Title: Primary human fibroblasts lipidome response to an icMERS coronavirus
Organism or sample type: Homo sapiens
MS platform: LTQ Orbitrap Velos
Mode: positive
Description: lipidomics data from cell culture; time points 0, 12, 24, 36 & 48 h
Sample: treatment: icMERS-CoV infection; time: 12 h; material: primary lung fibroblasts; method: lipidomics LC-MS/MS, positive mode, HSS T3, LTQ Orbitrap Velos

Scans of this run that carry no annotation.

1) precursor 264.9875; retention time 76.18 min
      M/Z Abundance
===================
 109.1009        12
 132.1380        24
 133.1418        35
 149.1316        11
 206.9752        17
 207.9780        11
 221.9928       151
 222.9769      1000
 223.9781       762
 224.9789       421
 241.9868        28
 247.2409        17
 247.9721        40
 248.9735        20
 250.7580        10
 251.9819        10
 264.9863       627

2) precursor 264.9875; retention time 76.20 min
      M/Z Abundance
===================
  86.0866        22
 111.1096        44
 123.1251       125
 125.1688        71
 131.0194        22
 132.1532       414
 133.1602       533
 134.1499        98
 137.1282        65
 151.1692        42
 152.9789        20
 167.0804        46
 173.0980        39
 175.0991        28
 176.0580        31
 177.1991       117
 179.1842        62
 181.2150        59
 189.1253        39
 191.2409        65
 205.2515        27
 209.1719        67
 229.2328        59
 236.2729        23
 237.2663        68
 246.2337       100
 247.2348      1000
 248.2379       120

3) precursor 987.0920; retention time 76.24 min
      M/Z Abundance
===================
 225.1945        70
 299.0206        33
 321.2471        43
 353.3317        38
 356.4149        39
 405.4283        36
 429.4039        69
 534.3471        64
 541.6131        39
 677.6341        63
 678.8215        71
 689.0403        44
 702.9652        45
 744.6379        57
 782.9541        61
 809.1312        68
 852.7494        72
 902.0882        39
 908.1691        41
 925.0947        83
 927.3643        42
 927.9781        50
 951.0766        63
 952.2134        35
 957.6428        83
 968.9284       488
 970.1288      1000
 970.9756        45

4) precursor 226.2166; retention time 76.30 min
      M/Z Abundance
===================
  72.0760       204
  83.0060        50
  87.1197        60
  94.1146        86
 109.0290        46
 123.0857        54
 135.1119        42
 136.0526        27
 137.1608        46
 138.0949        24
 141.0560       162
 151.9948        32
 152.9904        36
 154.0649        34
 162.1325        39
 164.0178        20
 166.1693      1000
 167.1535       277
 168.0578        40
 169.0523        60
 180.1213        55
 184.0678        94
 192.1596        43
 197.1000        42
 198.1138       113
 208.1331       652
 209.1231       273
 209.9721        37

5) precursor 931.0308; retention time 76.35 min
      M/Z Abundance
===================
 618.9508       331
 619.9317       185
 632.1400        44
 647.0469       153
 647.9127        76
 650.7416        47
 870.9140        61
 913.2431       625
 914.1541      1000
 915.1996        68
 917.1629        42

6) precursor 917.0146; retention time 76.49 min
      M/Z Abundance
===================
 325.2256        34
 443.4343        67
 578.3998        38
 637.0543        89
 660.5962        35
 672.8300        38
 689.9880        46
 733.9905        46
 735.8085       104
 756.8840        55
 766.7189        35
 799.0267        40
 832.0945        36
 832.8243       140
 833.9055        81
 841.8926        38
 843.5858        59
 855.8135        43
 858.7139       377
 859.9574        48
 862.1003        38
 863.9000        37
 879.7689        42
 881.9725       138
 888.1450        58
 900.0117       806
 901.0361      1000
 901.7849        52

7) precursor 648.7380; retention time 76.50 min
      M/Z Abundance
===================
 647.7254       312
 648.3690         5
 648.4227         5
 648.5187         6
 648.7369      1000
 648.9666         7

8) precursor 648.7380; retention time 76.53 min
      M/Z Abundance
===================
 647.9097       243
 648.8408      1000

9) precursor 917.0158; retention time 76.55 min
      M/Z Abundance
===================
 268.7527        36
 349.2163        38
 418.5015        41
 543.7559        36
 581.6227        28
 608.6078        72
 717.7862        24
 731.7380        37
 761.6197        35
 793.7385        38
 798.7016        32
 810.7701        33
 812.9052        32
 814.9337        27
 832.0604        64
 832.7761        37
 840.7847        55
 843.3611        24
 844.6003        30
 852.0991        62
 852.8685        31
 856.3071        35
 857.7757       224
 858.7014       146
 878.8347        46
 898.8972       680
 899.9786      1000
 900.6624        33

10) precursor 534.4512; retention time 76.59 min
      M/Z Abundance
===================
 224.1313        59
 263.2344        89
 274.0676        58
 280.2197        73
 296.3051        97
 313.1214        54
 363.3622        55
 380.2519        55
 391.4353        82
 398.2355        59
 401.4947        77
 432.0258        53
 439.3582        66
 460.4222        72
 465.2647        62
 474.5062       273
 475.4167       235
 477.5299       131
 489.5734        66
 494.4220        89
 498.4664        63
 499.6731       154
 501.5649        64
 506.4642        49
 516.4925      1000
 517.5036       930
 518.6185        54
 526.0797       406

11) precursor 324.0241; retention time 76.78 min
      M/Z Abundance
===================
 123.0804        39
 162.1797        31
 178.1198        52
 179.1311        54
 180.0600        66
 188.1630        36
 193.1871        46
 210.2173       155
 211.1457        29
 217.2774        60
 235.1953        39
 240.2658        77
 245.0999        27
 250.1987        64
 260.2177       128
 261.2016        25
 264.0470       717
 264.9396       529
 266.1256       185
 268.2345        57
 279.2139        51
 280.1795        68
 281.3145       113
 282.1231        70
 291.2130        75
 296.2735       123
 306.2109      1000
 307.2417       360

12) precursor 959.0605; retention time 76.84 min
      M/Z Abundance
===================
 646.8366       368
 647.9238       264
 924.1757        44
 941.2322       618
 942.1735      1000

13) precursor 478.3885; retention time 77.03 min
      M/Z Abundance
===================
 170.1748        58
 256.2370       106
 307.2659        55
 329.0285        57
 341.4178       109
 346.1902        59
 347.3703        54
 350.4007        84
 369.6984       112
 373.4196        78
 391.4152        58
 404.4673        70
 413.4502        57
 419.3564       180
 420.3498       208
 421.4162       271
 428.4552        72
 433.4698       154
 435.8261        69
 439.6828       136
 443.4800        70
 446.4884       119
 456.0254        70
 458.3315        77
 459.7941       124
 460.4836      1000
 461.4521       455
 469.8866        82

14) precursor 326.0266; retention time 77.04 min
      M/Z Abundance
===================
 222.9938        58
 223.9782       103
 224.9790       776
 233.0366        15
 248.9731        25
 266.0056       382
 266.9895      1000
 284.9993        10

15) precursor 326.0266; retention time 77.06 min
      M/Z Abundance
===================
  88.1185        26
 111.9526        29
 137.0509        22
 157.1961        31
 158.1624        26
 180.1145        45
 181.0340        37
 183.1332        22
 189.0621        29
 190.1549        25
 207.1356        42
 222.8374       112
 240.1780        75
 244.1835        37
 251.1750        38
 252.2676        34
 266.0605      1000
 267.1031       454
 268.1690       111
 270.1650        49
 280.2953        21
 281.1944        61
 282.1844        21
 284.1741        30
 290.3199        49
 307.3723       195
 308.2906       837
 309.3012       346

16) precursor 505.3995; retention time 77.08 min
      M/Z Abundance
===================
 137.0799        56
 149.1071        33
 167.1044        53
 205.1364        57
 251.2667        37
 273.7159        33
 275.2713        40
 281.1242        83
 337.2883        64
 387.2963        31
 408.8574        31
 411.2354        93
 417.2924        66
 428.2834        83
 431.5180        37
 445.4131        56
 446.2873        58
 447.2335       141
 455.5456        35
 459.4686        55
 463.3984        55
 473.5069        48
 474.8813        47
 487.5242      1000
 488.2976        80
 489.2456        59
 495.9391        61
 496.9912        50

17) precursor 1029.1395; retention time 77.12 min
      M/Z Abundance
===================
 225.2260        87
 239.2546        90
 281.3393        45
 370.3817        41
 419.9537        52
 675.9896        60
 730.0626        62
 794.6797        75
 804.2601        47
 814.9634        57
 839.6515        62
 846.0543        46
 852.8994        48
 899.3277        40
 922.2532        90
 943.9297        68
 944.7350        66
 954.6768       103
 968.9333       125
 971.3038        43
 972.4621        82
 976.2126        41
 985.5997        43
 994.0736        66
 999.0417       130
1010.2581        43
1011.3164       458
1012.2145      1000

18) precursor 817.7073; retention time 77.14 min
      M/Z Abundance
===================
 184.0043      1000
 185.0710       212
 186.0057        57
 758.7380        25
 799.8066       330
 800.6675        19

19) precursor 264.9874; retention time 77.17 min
      M/Z Abundance
===================
 132.1385        36
 133.1421        38
 205.9736        12
 207.0031        29
 221.9928       122
 222.9771      1000
 223.9784       747
 224.9791       381
 241.9877        15
 247.2427        14
 247.9714        34
 248.9751        11
 264.9866       584

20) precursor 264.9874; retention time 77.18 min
      M/Z Abundance
===================
 106.9299        31
 125.0242        35
 132.1449      1000
 133.1170       858
 134.0663       301
 149.0474        29
 163.0469        29
 167.1590        96
 173.0952        41
 177.1339       105
 181.1384       161
 189.2346        71
 191.1943       156
 201.1823        72
 203.1664        51
 205.1554       180
 206.1357        33
 207.0834       202
 209.2217        41
 219.1794        69
 223.2089        92
 224.2329        49
 229.1884       133
 237.1422        30
 246.2878       156
 247.2249       998
 248.2225        84
 248.9305        36

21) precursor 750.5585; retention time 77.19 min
      M/Z Abundance
===================
 125.0001        62
 156.8268        34
 184.0732      1000
 185.0769       300
 186.0773       114
 194.1243        43
 241.2082        50
 329.1481        45
 338.3853        37
 375.3154        36
 404.8361        43
 578.8567        37
 599.1003        39
 607.5845        40
 711.8135        39

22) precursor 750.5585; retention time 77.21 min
      M/Z Abundance
===================
 183.9482       378
 184.9488       341
 320.2748       100
 361.3792       296
 364.2854      1000
 387.4518       546
 390.3209       991
 392.3840       174
 415.3461       110
 470.4167        98
 512.8287       107
 561.3047       143
 592.0391       110
 595.8111        85
 601.4905       117
 609.7239       265
 623.1902        99
 626.7648       786
 655.3506        95
 656.5063       196
 690.2577       284
 692.6992       140
 693.6321       182
 714.9469       220
 722.6097       175
 732.1279        99
 732.7295       851
 733.8176       291

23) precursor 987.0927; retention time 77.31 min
      M/Z Abundance
===================
 247.1816        53
 255.2934        42
 279.2378        59
 349.3046        43
 389.0253        54
 478.6718        41
 503.7532        64
 546.3033        65
 564.6916        42
 621.3937        45
 664.9464        55
 677.6645        64
 728.3286        38
 730.4777       150
 784.7597        70
 800.0945       124
 815.1833        91
 829.1611        50
 886.7850        64
 895.0364        46
 924.8350        53
 927.5248        38
 929.4305        75
 939.3643        60
 951.9525        84
 968.9663       569
 970.0301      1000
 973.0104        38

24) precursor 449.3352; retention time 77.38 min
      M/Z Abundance
===================
  85.1203       161
  99.1013       112
 109.0979        49
 141.0806       270
 142.1172       248
 143.1708        57
 183.0312        66
 197.9997        52
 281.3036        93
 289.3302       105
 290.1799       260
 291.2117       331
 307.3580        56
 308.2936        83
 309.3287       115
 339.3293        53
 361.4096        57
 377.2318        44
 389.2166       134
 390.1804       108
 391.3246       261
 392.1359        46
 403.4124        44
 407.2381        67
 421.4253       121
 431.4388      1000
 432.4673       162
 433.3293        70

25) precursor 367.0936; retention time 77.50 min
      M/Z Abundance
===================
 149.1723        15
 153.1035        17
 179.1763        17
 203.2296        15
 209.1091        20
 223.1035        18
 237.1627        14
 251.1993        18
 255.1725        20
 257.2721        21
 261.2384        14
 265.1554        17
 280.3039        24
 289.1746        35
 293.1180        30
 305.6905        23
 307.1888        64
 308.3351        74
 309.0516      1000
 311.3884        21
 322.3299        16
 324.3096        19
 325.2676        43
 331.2342        52
 340.0419       320
 348.1740        28
 349.3205       268
 350.2451        33

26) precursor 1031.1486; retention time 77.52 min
      M/Z Abundance
===================
 349.1236        89
 388.3099        79
 414.6884        62
 425.3512        87
 538.1572        87
 744.8723        76
 803.7147        71
 836.1332       134
 837.6418       123
 838.3000        66
 839.0440        84
 887.8816        93
 902.1672        89
 912.9049        84
 929.3758        60
 931.9819        59
 935.2134       153
 944.0331        68
 950.1472        96
 955.1174        63
 970.5902       202
 972.7786       127
 973.4650        70
 985.3040       128
 995.9949        81
1004.9048       134
1013.0201       950
1014.1741      1000

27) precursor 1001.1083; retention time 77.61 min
      M/Z Abundance
===================
 353.2734       109
 388.1878       106
 390.1088       143
 472.4572        87
 532.8750       141
 574.8552       119
 617.6560       128
 694.0717        94
 749.7438       115
 754.7782       113
 781.9725       126
 838.8112      1000
 840.0112        86
 848.7822       105
 902.1723       137
 912.6381       242
 915.5784        84
 917.2615       262
 939.3743       142
 941.1400       187
 941.8253        84
 943.6302       240
 955.0781       120
 957.6268        94
 965.1620       178
 966.1992        93
 982.8672       411
 984.1515       675

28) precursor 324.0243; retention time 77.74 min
      M/Z Abundance
===================
 222.9767       182
 264.0032       424
 264.9872      1000
 282.9994        13

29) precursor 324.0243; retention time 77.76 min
      M/Z Abundance
===================
 109.1226        38
 164.1744        97
 176.0205        35
 179.1673        89
 180.1021       117
 196.2231        31
 199.8033        58
 212.1786        59
 217.0879        35
 225.2232        30
 235.0930        69
 239.1808        36
 261.1771        92
 262.2773        32
 264.1746       933
 265.0622       748
 266.1472       118
 276.2593        40
 279.3135        41
 282.1688        97
 287.2989        46
 288.3018       187
 291.2865        65
 292.2690        40
 296.3282        72
 305.2993       304
 306.3507      1000
 307.3440       198

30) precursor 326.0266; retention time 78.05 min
      M/Z Abundance
===================
 111.1475        19
 146.9860        17
 172.1453        24
 180.0980        28
 181.1649        41
 182.0711        35
 191.1983        20
 195.0765        21
 210.0370        25
 225.2839        17
 242.1242        19
 247.3121        17
 249.2936        18
 251.1439        34
 251.9938        26
 264.1478        20
 265.9881      1000
 267.0297       335
 267.9682        30
 280.3020        61
 281.2885        30
 283.2918        19
 284.1917        94
 290.3009        50
 291.3033        42
 298.2931        22
 308.3361       344
 309.2357        90

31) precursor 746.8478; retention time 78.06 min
      M/Z Abundance
===================
 184.0734       102
 746.8464      1000

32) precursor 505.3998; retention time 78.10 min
      M/Z Abundance
===================
 113.1408        69
 123.1406        77
 141.0604        61
 153.1347        53
 167.2010        94
 209.2046        51
 248.1086        96
 281.2038        92
 283.2606       166
 309.3553       110
 339.3420        48
 375.4271       103
 389.4691        42
 395.7818        50
 418.1277        89
 423.1158       126
 439.9580       100
 445.4062       233
 447.4244       412
 459.4367        68
 461.5153       118
 463.3753        87
 470.3256        61
 487.5323      1000
 488.5459       338
 489.3276        85
 490.2616        61
 497.0674       249

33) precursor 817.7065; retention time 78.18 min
      M/Z Abundance
===================
 183.9837      1000
 185.0563       182
 185.9681        52
 757.5441        14
 799.1305        25
 799.8435       259
 800.7543        27

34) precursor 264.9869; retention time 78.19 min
      M/Z Abundance
===================
 132.1383        29
 133.1417        20
 139.9971        12
 205.9734        15
 207.0038        18
 207.9766        17
 221.9929       107
 222.9769      1000
 223.9782       722
 224.9789       369
 247.9722        34
 264.9867       443

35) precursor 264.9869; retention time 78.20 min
      M/Z Abundance
===================
  97.0308        20
  99.1388        25
 123.0989        75
 125.0752        29
 132.0882       531
 133.0658       813
 134.0955       142
 135.1602        51
 137.1472        40
 138.9684        29
 147.0930        35
 149.0957        21
 159.0465        76
 163.2139        22
 167.1103        54
 177.0877        88
 181.0589        87
 184.9651        48
 207.1089        63
 209.1725        56
 218.9015        55
 221.1901        46
 223.2793        84
 229.1510        26
 246.2647        53
 247.3108      1000
 248.1318        57
 249.1023        24

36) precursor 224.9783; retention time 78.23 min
      M/Z Abundance
===================
  95.0141        40
 100.0311        17
 109.0517        27
 115.1114        25
 121.0383        14
 124.1360        23
 136.1698        18
 136.8791        15
 139.0275        72
 141.0220        32
 143.1683        36
 149.0901        97
 151.1771        32
 153.0830        18
 163.1674        58
 165.1371       196
 167.0338        22
 169.0221        13
 179.0285       728
 179.8133        19
 183.1260       141
 183.9887       158
 189.1975        73
 197.1322       112
 202.0215        73
 206.1112        80
 207.1461      1000
 208.1795       179

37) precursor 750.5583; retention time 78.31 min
      M/Z Abundance
===================
 125.9183        35
 132.9315        37
 144.9083        36
 153.8165        33
 171.1389        33
 184.0734      1000
 185.0770       229
 186.0780       113
 282.3158       210
 283.3198       161
 291.8348        32
 338.3779       238
 339.3813       223
 354.8501        37
 387.2895        67
 440.0591        33
 549.6176        47
 553.7026        40
 576.6368        60
 577.6472       304
 578.6543        72
 579.6568        57
 595.6620        72
 626.5909        79
 630.6219        36
 651.6750        40
 670.1076        36
 684.6533        41

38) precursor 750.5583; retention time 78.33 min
      M/Z Abundance
===================
 184.0753       509
 185.1687        69
 282.2909       409
 361.4096       120
 364.3800       478
 387.3826       214
 390.3727       581
 479.5212        90
 512.6049        65
 549.7401       481
 551.4353        83
 576.7917       165
 577.7528      1000
 578.8815       290
 579.7357       252
 580.8712       115
 594.8195       100
 595.9004       386
 596.9463        60
 609.6331        63
 626.6919       548
 659.3640        57
 690.5941        58
 705.7464        80
 723.7806        58
 732.7273       657
 733.7111        73
 742.5691        93

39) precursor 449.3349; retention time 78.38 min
      M/Z Abundance
===================
  86.0767        71
  99.1328       151
 140.9795       338
 142.0847       427
 143.0773        94
 149.0466        58
 179.1250       131
 267.2585        61
 281.3158        81
 289.1746       276
 290.1410       441
 291.2878       555
 307.3206        49
 308.3224       321
 309.2002       288
 314.3767        72
 361.3683        66
 385.4231        58
 389.0931       257
 390.3638       114
 391.2733       466
 403.4221        50
 407.2262        66
 408.3466        54
 413.4773        92
 431.4482      1000
 432.3619       326
 433.3116        87

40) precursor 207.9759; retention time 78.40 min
      M/Z Abundance
===================
 111.9806         8
 150.1782         7
 153.1124        10
 159.8589         8
 165.9715         8
 166.0866        22
 169.7906         7
 190.1583         9
 207.9763      1000

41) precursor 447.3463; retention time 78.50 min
      M/Z Abundance
===================
  83.0538        13
  85.0490       206
  99.0617       170
 141.0648       757
 148.9744        72
 167.0479        16
 287.8015        37
 289.1541      1000
 307.2088       362
 389.2890        14
 429.4538        36
 430.3965        14
 431.2121        32

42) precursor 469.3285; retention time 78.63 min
      M/Z Abundance
===================
 111.0931        30
 184.0406        29
 211.1446        39
 215.1782        33
 239.1555        42
 278.1259        29
 329.2415       377
 330.3177        55
 337.3203        28
 381.3338        30
 384.2630        28
 409.2092       421
 410.2581       170
 411.3561       185
 412.1753        49
 426.2731        43
 427.3545        91
 430.4696      1000
 431.4622        95
 433.4042        57
 439.4415       655
 440.4662       103
 450.7788        77
 451.4666       538
 452.3949       632
 455.3631        36
 460.3403       383
 461.1185       194

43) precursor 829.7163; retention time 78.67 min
      M/Z Abundance
===================
 183.9723      1000
 338.4095        11
 382.9505        13
 459.3227        11
 467.4224        14
 545.6104        12
 573.6372        38
 577.7057        22
 587.6744        18
 601.6462        18
 667.3365        13
 673.6654        22
 688.7968        57
 710.6733        14
 769.7902        58
 770.4960        68
 771.6973        57
 787.5321        21
 794.0306        25
 811.8107       481
 812.7491        33

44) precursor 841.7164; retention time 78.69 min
      M/Z Abundance
===================
 183.9781      1000
 323.3316        22
 517.1098        19
 537.7834        20
 557.4638        24
 566.6559        16
 599.6413        23
 653.7796        34
 658.7577        29
 723.6166        14
 753.8157        29
 756.7171       107
 780.7189        15
 781.8730        79
 782.7874       167
 783.8214        57
 784.6691        15
 790.3303        20
 794.7250        30
 795.8121        26
 797.9557        21
 799.6962        28
 806.0824        32
 806.8386        15
 812.4564        17
 823.6874       270
 824.7544        75
 833.4698        13

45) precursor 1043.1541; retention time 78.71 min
      M/Z Abundance
===================
 323.1473        93
 407.4044       203
 605.8287       124
 630.7745        97
 704.9850       130
 754.7568        82
 770.7589        83
 783.7673        80
 817.8192        79
 838.9196       132
 856.6033        99
 911.2545       202
 939.7021       143
 940.7119       454
 953.7164       103
 957.9930       133
 969.7082        79
 980.1933        79
 980.9736       106
 983.0202       188
 983.9186       293
 984.7740       595
 987.1387       184
 999.2059       251
1011.0834        82
1025.3068      1000
1026.2449       557
1029.2410       371

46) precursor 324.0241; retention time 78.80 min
      M/Z Abundance
===================
 113.0351        41
 122.0641        46
 137.1562        34
 165.0940        32
 169.0326        42
 174.1262        31
 179.2097        76
 180.0276        99
 181.1776        35
 193.2363        52
 246.1030        34
 251.2253        44
 264.0132      1000
 265.0737       558
 266.1483       349
 268.2043       109
 278.2227        59
 279.2798        75
 280.1838        48
 281.2297        47
 282.1888       136
 283.2608        35
 289.3137        46
 295.2801        44
 305.2450       360
 306.3004       575
 307.3232       276
 308.0483        74

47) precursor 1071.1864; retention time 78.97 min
      M/Z Abundance
===================
 439.1956        53
 447.3474        50
 523.5518        85
 558.4227        76
 580.8909        60
 647.0842        60
 726.7114        69
 730.7025        55
 758.5251        51
 765.7794       109
 782.7540        47
 789.4426        95
 826.6076       116
 839.1082        48
 844.8050        70
 850.9556        85
 857.3262        80
 986.8660        86
 997.1284        79
1011.5159       157
1013.0903        60
1016.9109        60
1027.8867        67
1035.3082       232
1036.0502       146
1052.8307       171
1054.2705      1000
1071.1893       564

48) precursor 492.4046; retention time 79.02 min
      M/Z Abundance
===================
 184.9605        36
 270.2478       106
 286.2508        39
 315.3031        31
 330.2218        51
 380.1786        58
 387.1364        30
 393.3929        39
 396.3365        43
 405.0779        59
 414.1998        30
 416.0000        42
 422.3315        41
 432.2876       113
 433.3726       197
 434.2510        89
 435.3735        78
 436.2824        35
 447.2971      1000
 450.8314        32
 456.4391        57
 457.4393       123
 458.2266        38
 462.2174        32
 474.4512       523
 475.4263       265
 476.4018        52
 483.8422       104

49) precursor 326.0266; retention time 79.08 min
      M/Z Abundance
===================
 132.0861        21
 154.1989        25
 166.1809        24
 183.0073        18
 184.2170        25
 194.1006        27
 197.0437        21
 210.0266        30
 221.0002        27
 239.1873        19
 249.2895        31
 253.2869        33
 263.2458        36
 265.1114        81
 265.9633      1000
 267.0592       374
 268.0718        68
 269.3186        44
 271.0531        22
 282.2079        24
 284.1430       105
 290.2934        18
 291.2567        34
 294.2955        37
 298.3601        39
 307.3040        79
 308.2343       412
 309.3611       153

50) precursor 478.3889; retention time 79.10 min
      M/Z Abundance
===================
 102.0103        56
 137.0091        78
 235.1164        73
 241.1962        63
 284.1535        61
 307.1685        79
 311.2335        93
 321.2115        60
 330.2725        83
 384.2381        81
 391.4260        97
 393.3270       130
 407.3439       103
 416.4821        95
 418.3274       247
 419.3810       315
 420.2943       345
 421.4551       176
 435.4346        71
 436.3744        79
 439.1980        90
 442.4857       100
 443.5197       216
 448.2249        94
 460.3358      1000
 461.4396       819
 464.1224        85
 469.2058       135

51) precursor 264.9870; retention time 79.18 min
      M/Z Abundance
===================
 132.1385        15
 133.1414        25
 139.9972        12
 181.0237        20
 207.0034        48
 207.9758        14
 221.9928       101
 222.9769      1000
 223.9781       712
 224.9789       299
 241.9878        11
 247.9720        36
 264.9868       713
